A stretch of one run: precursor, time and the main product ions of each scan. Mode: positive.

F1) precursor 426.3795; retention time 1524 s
Product m/z|relative abundance
62.059|5
71.095|5
87.042|12
104.071|17
366.372|100
367.376|29
368.378|6
384.385|9

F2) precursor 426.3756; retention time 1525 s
Product m/z|relative abundance
62.059|13
87.042|9
104.070|10
366.373|100
367.375|37
368.366|5
384.394|8

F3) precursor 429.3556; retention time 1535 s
Product m/z|relative abundance
69.068|6
71.083|6
81.070|5
109.098|5
139.078|5
149.094|6
152.141|4
163.111|11
165.092|100
166.093|11
177.090|9
191.108|9
192.106|10
205.120|9
206.126|5
219.141|7
231.201|4
247.178|6
275.200|9
387.337|4

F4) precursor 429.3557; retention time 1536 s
Product m/z|relative abundance
71.085|8
85.101|6
109.098|4
119.094|4
141.162|5
149.098|9
163.118|9
164.111|5
165.089|100
166.095|11
177.080|11
177.150|4
191.104|11
205.122|17
206.124|5
219.133|11
233.158|4
247.167|5
275.189|5
290.239|4

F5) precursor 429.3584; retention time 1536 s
Product m/z|relative abundance
85.099|5
95.083|6
97.102|4
137.098|4
149.097|9
163.113|13
165.091|100
166.097|10
175.119|5
177.091|14
191.109|6
205.124|13
207.169|5
219.130|8
219.174|7
233.156|6
247.167|5
303.222|4
383.376|5

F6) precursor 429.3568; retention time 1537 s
Product m/z|relative abundance
71.087|17
85.103|8
86.104|5
114.149|4
149.096|5
163.114|7
165.092|100
166.093|8
177.091|10
191.104|19
201.134|7
205.121|15
205.153|11
206.121|5
219.137|6
229.193|5
233.151|5
241.228|5
247.169|7
261.174|6
261.205|6
318.262|5

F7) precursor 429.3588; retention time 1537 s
Product m/z|relative abundance
69.074|4
71.083|5
85.103|5
95.081|5
149.099|8
163.113|11
165.091|100
166.091|10
177.092|8
191.104|5
201.123|7
205.124|10
219.134|8
220.142|6
233.149|7
387.402|4

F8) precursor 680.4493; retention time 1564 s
Product m/z|relative abundance
551.331|6
552.330|7
552.381|6
607.381|28
607.530|5
607.598|7
608.389|16
663.452|100
663.775|7
664.448|46
664.579|8
665.445|10

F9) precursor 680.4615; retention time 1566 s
Product m/z|relative abundance
125.130|5
551.321|7
551.379|12
607.383|34
608.401|22
608.500|6
663.454|100
664.455|54
665.452|8

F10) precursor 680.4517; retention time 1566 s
Product m/z|relative abundance
551.338|8
552.318|5
607.387|40
608.406|11
608.480|5
663.453|100
664.458|61
665.469|13

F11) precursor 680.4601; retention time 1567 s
Product m/z|relative abundance
551.337|11
607.390|21
608.408|21
663.456|100
664.460|47
664.656|6
665.448|11

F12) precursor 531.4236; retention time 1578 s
Product m/z|relative abundance
379.321|100

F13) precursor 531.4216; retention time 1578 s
Product m/z|relative abundance
379.317|100
380.319|64

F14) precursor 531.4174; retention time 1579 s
Product m/z|relative abundance
175.109|22
261.122|15
379.319|100

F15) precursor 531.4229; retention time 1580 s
Product m/z|relative abundance
104.998|15
379.324|100
380.321|32
380.378|16

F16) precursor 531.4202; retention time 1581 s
Product m/z|relative abundance
175.108|27
379.329|100
380.313|31

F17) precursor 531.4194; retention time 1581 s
Product m/z|relative abundance
175.109|13
379.316|100
380.320|17

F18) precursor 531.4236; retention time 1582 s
Product m/z|relative abundance
175.100|26
379.321|100
380.322|27

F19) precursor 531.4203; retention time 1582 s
Product m/z|relative abundance
175.110|23
379.319|100
380.317|22

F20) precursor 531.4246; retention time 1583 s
Product m/z|relative abundance
107.083|15
176.119|18
379.317|100

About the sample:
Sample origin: Eremophila exilifolia
Mass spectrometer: micrOTOF-Q II
Preparation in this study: Leaf material extracted (weight normalised), 50% acetonitrile extract, LC-MS/MS on micrOTOF-Q II, used for feature-based molecular networking.
Sample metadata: setting: eremean; phylogenetic clade: h; material: leaf extract
Dataset: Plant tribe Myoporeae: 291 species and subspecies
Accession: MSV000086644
